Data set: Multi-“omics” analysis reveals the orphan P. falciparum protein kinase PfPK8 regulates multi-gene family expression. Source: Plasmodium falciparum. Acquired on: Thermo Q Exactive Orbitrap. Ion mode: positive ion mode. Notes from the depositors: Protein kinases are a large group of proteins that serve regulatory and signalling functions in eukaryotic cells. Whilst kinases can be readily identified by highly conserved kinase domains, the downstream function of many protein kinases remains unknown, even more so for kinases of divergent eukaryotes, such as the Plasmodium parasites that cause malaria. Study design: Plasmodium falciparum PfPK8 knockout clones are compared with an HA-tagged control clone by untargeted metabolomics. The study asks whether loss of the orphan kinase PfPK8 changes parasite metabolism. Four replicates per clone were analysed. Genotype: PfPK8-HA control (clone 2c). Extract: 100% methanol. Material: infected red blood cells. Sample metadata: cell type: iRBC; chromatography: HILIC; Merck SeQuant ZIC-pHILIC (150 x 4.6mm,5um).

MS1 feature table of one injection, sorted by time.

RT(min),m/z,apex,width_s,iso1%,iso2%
6.27,648.629,4.1e5,18,-,-
6.27,799.668,2.9e5,10,-,-
6.27,823.759,2.7e5,9,-,-
6.28,87.735,1.1e6,14,-,-
6.28,87.400,1.1e6,6,-,-
6.28,1130.311,6.9e5,20,-,-
6.28,357.283,4.6e5,24,-,-
6.28,86.066,4.2e5,8,-,-
6.28,750.591,4.0e5,25,-,-
6.28,290.159,1.5e5,11,-,-
6.28,278.160,1.5e5,8,-,-
6.28,759.501,1.4e5,9,-,-
6.30,440.250,5.3e5,24,-,-
6.30,169.086,4.6e5,7,-,-
6.30,765.608,4.2e5,7,-,-
6.30,816.643,2.9e5,20,-,-
6.32,161.096,3.9e5,14,-,-
6.32,524.371,2.7e5,35,-,-
6.32,243.170,1.5e5,13,-,-
6.32,1207.322,1.4e5,12,-,-
6.33,760.769,5.4e5,9,-,-
6.35,1202.333,3.6e5,11,-,-
6.36,179.106,5.8e5,6,-,-
6.36,87.176,2.9e5,10,-,-
6.38,87.400,8.9e5,10,-,-
6.38,761.441,4.6e5,11,-,-
6.38,214.090,3.7e5,26,-,-
6.38,862.784,3.6e5,61,-,-
6.38,827.699,1.3e5,5,-,-
6.40,788.459,4.3e5,16,-,-
6.40,87.847,2.8e5,8,-,-
6.40,650.642,2.4e5,9,-,-
6.40,250.188,2.3e5,10,-,-
6.40,290.160,2.0e5,4,-,-
6.40,190.107,2.0e5,4,-,-
6.40,101.071,2.0e5,16,-,-
6.40,192.138,1.8e5,19,-,-
6.40,814.557,1.4e5,11,-,-
6.40,758.642,1.1e5,4,-,-
6.41,1128.314,4.4e5,18,-,-
6.41,890.815,2.4e5,10,-,-
6.43,832.239,1.2e5,14,-,-
6.43,342.309,1.2e5,7,-,-
6.44,813.549,2.4e5,16,-,-
6.44,686.571,2.0e5,13,-,-
6.47,792.634,4.1e5,28,-,-
6.47,803.634,3.2e5,19,-,-
6.47,649.631,2.7e5,7,-,-
6.47,763.529,1.4e5,12,-,-
6.47,158.154,1.1e5,19,-,-
6.49,846.754,6.9e5,64,-,-
6.49,1030.803,2.3e5,20,-,-
6.49,793.558,1.9e5,46,-,-
6.51,314.280,9.4e5,44,-,-
6.51,168.123,3.0e5,8,-,-
6.51,627.576,2.5e5,30,-,-
6.52,87.400,7.1e5,27,-,-
6.52,130.966,3.7e5,7,-,-
6.52,691.510,2.7e5,9,-,-
6.52,246.133,1.6e5,10,-,-
6.54,884.768,2.1e5,12,-,-
6.54,530.282,1.1e5,14,-,-
6.55,897.773,6.4e5,60,-,-
6.55,605.548,6.1e5,80,-,-
6.55,302.305,3.5e5,27,-,-
6.55,116.070,2.4e5,5,-,-
6.55,664.586,2.2e5,23,-,-
6.55,884.614,1.1e5,9,-,-
6.57,87.511,3.2e5,4,-,-
6.57,578.520,2.2e5,7,-,-
6.57,908.255,2.0e5,9,-,-
6.57,839.700,1.5e5,14,-,-
6.60,87.176,2.6e5,5,-,-
6.60,1058.287,2.5e5,15,-,-
6.60,836.545,1.5e5,11,-,-
6.62,896.769,1.2e6,47,-,-
6.62,848.769,1.1e6,80,-,-
6.62,850.784,1.1e6,80,-,-
6.62,902.815,9.2e5,80,-,-
6.62,870.754,7.6e5,64,-,-
6.62,924.800,7.3e5,74,-,-
6.62,922.783,5.7e5,59,75,-
6.62,822.753,5.1e5,60,-,-
6.62,223.096,4.2e5,12,-,-
6.62,1132.305,3.8e5,7,-,-
6.62,895.757,3.2e5,24,-,-
6.62,868.736,3.2e5,12,-,-
6.62,886.784,2.8e5,12,-,-
6.62,362.217,2.7e5,8,-,-
6.62,836.768,2.6e5,24,-,-
6.62,905.834,2.5e5,7,-,-
6.62,87.847,2.3e5,18,-,-
6.62,821.742,2.1e5,19,-,-
6.62,315.283,1.9e5,25,-,-
6.62,951.818,1.2e5,9,-,-
6.62,163.075,1.1e5,10,-,-
6.63,87.735,9.3e5,27,-,-
6.63,878.812,5.5e5,75,-,-
6.63,844.736,4.9e5,66,55,-
6.63,920.767,3.3e5,23,-,-
6.63,318.166,2.6e5,7,-,-
6.63,816.643,2.5e5,12,-,-
6.63,834.754,2.3e5,6,-,-
6.63,1004.787,2.3e5,6,-,-
6.63,100.112,2.2e5,8,-,-
6.63,722.559,2.2e5,5,-,-
6.63,90.633,2.0e5,8,-,-
6.63,157.086,1.1e5,16,-,-
6.63,90.520,1.1e5,34,-,-
6.63,627.576,1.1e5,11,-,-
6.65,847.757,3.8e5,44,-,-
6.65,861.774,1.9e5,18,-,-
6.66,188.128,2.2e5,8,-,-
6.66,206.139,1.8e5,10,-,-
6.68,1032.818,1.6e5,10,-,-
6.70,849.772,6.4e5,78,-,-
6.70,903.819,5.2e5,72,83,-
6.70,983.270,1.9e5,8,-,-
6.71,678.505,1.7e5,9,-,-
6.71,952.828,1.5e5,19,-,-
6.71,810.527,1.5e5,19,-,-
6.71,797.586,1.4e5,11,-,-
6.74,87.621,7.9e5,5,-,-
6.74,87.733,3.7e5,5,-,-
6.76,894.753,4.6e5,33,-,-
6.76,871.757,4.4e5,62,-,-
6.76,760.769,3.0e5,8,-,-
6.76,161.096,2.8e5,23,-,-
6.76,863.789,2.2e5,11,-,-
6.76,884.771,1.9e5,3,-,-
6.76,300.278,1.8e5,5,-,-
6.78,877.803,9.8e5,88,-,-
6.78,781.556,3.6e5,23,-,-
6.78,820.738,3.3e5,9,-,-
6.78,753.561,3.1e5,9,-,-
6.78,823.758,2.4e5,25,-,-
6.78,90.633,2.3e5,13,-,-
6.79,87.511,2.7e5,8,-,-
6.79,1207.323,1.5e5,11,-,-
6.81,888.799,2.4e5,8,-,-
6.81,248.149,2.2e5,13,-,-
6.81,204.123,2.2e5,13,-,-
6.81,948.799,2.1e5,27,-,-
6.81,927.819,2.0e5,11,-,-
6.81,276.144,1.6e5,23,-,-
6.82,789.554,3.4e5,39,-,-
6.82,90.409,3.2e5,36,-,-
6.82,130.966,3.2e5,9,-,-
6.82,760.399,3.1e5,9,-,-
6.82,879.816,2.8e5,10,-,-
6.82,251.164,2.2e5,6,-,-
6.82,837.772,1.9e5,20,-,-
6.82,869.742,1.7e5,28,-,-
6.85,722.559,1.7e5,10,-,-
6.85,265.180,1.6e5,30,-,-
6.85,187.126,1.4e5,43,-,-
6.87,288.289,2.7e5,4,-,-
6.87,761.733,2.5e5,13,-,-
6.89,852.790,2.0e5,11,-,-
6.89,315.284,1.5e5,7,-,-
6.90,925.804,4.6e5,63,-,-
6.90,87.511,2.6e5,7,-,-
6.90,860.769,2.4e5,50,-,-
6.90,606.554,2.4e5,36,-,-
6.90,946.784,1.8e5,34,83,-
6.93,1032.816,1.8e5,22,-,-
6.95,884.613,1.7e5,8,-,-
6.98,881.593,1.7e5,19,-,-
7.00,760.439,4.3e5,14,-,-
7.00,754.538,1.8e5,9,-,-
7.00,90.520,1.8e5,15,-,-
7.00,87.511,1.8e5,10,-,-
7.00,87.621,1.8e5,10,-,-
7.00,86.066,1.6e5,7,-,-
7.00,239.149,1.4e5,17,-,-
7.00,90.744,1.4e5,11,-,-
7.03,950.814,2.5e5,8,-,-
7.04,883.609,4.9e5,72,-,-
7.06,274.274,8.5e5,24,18,-
7.06,880.590,3.1e5,35,-,-
7.06,813.550,2.2e5,42,-,-
7.06,87.176,1.3e5,11,-,-
7.08,851.788,5.9e5,69,-,-
7.08,926.813,3.4e5,65,-,-
7.08,858.754,1.5e5,24,-,-
7.08,292.176,1.2e5,9,-,-
7.08,134.081,1.1e5,11,-,-
7.08,878.574,1.1e5,22,-,-
7.09,130.159,1.2e6,55,11,-
7.09,901.804,6.5e5,81,-,-
7.09,693.525,2.5e5,8,-,-
7.09,864.798,1.8e5,18,-,-
7.09,336.201,1.8e5,7,-,-
7.09,114.091,1.6e5,6,-,-
7.09,890.814,1.6e5,29,-,-
7.09,952.829,1.5e5,9,-,-
7.09,836.543,1.3e5,32,-,-
7.09,86.066,1.3e5,12,-,-
7.09,887.788,1.3e5,8,-,-
7.11,87.735,4.1e5,7,-,-
